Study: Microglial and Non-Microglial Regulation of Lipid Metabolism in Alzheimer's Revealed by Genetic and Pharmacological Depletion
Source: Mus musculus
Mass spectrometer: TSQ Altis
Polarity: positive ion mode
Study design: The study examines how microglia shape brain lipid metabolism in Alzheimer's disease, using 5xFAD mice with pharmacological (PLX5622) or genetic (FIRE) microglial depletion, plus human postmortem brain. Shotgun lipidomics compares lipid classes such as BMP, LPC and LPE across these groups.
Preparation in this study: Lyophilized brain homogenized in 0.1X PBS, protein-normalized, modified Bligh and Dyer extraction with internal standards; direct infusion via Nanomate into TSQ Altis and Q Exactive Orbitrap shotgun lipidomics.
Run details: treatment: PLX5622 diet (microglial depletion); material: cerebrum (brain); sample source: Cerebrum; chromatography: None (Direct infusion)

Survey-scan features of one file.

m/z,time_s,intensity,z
759.3,2,2.3e5,-
482.7,3,1.4e5,-
695.8,4,2.1e5,-
698.0,5,2.2e5,-
685.2,5,2.0e5,-
726.2,6,2.7e5,-
649.6,6,2.3e5,-
713.8,6,2.2e5,-
575.5,7,7.3e5,-
641.8,7,3.8e5,-
708.9,7,2.1e5,-
799.6,8,2.7e5,-
804.2,8,2.6e5,-
523.6,8,2.1e5,-
554.0,8,1.6e5,-
674.6,9,7.3e5,-
610.1,9,3.1e5,-
554.8,9,2.5e5,-
636.9,9,2.2e5,-
638.0,10,2.7e5,-
599.7,10,4.8e5,-
687.1,10,2.1e5,-
752.8,11,2.6e5,-
691.8,11,2.2e5,-
588.6,12,3.1e5,-
777.3,12,2.9e5,-
620.8,13,1.1e6,-
503.0,13,2.2e5,-
755.2,13,2.2e5,-
606.1,15,4.1e5,-
563.7,15,3.2e5,-
635.8,16,2.5e5,-
806.9,16,2.1e5,-
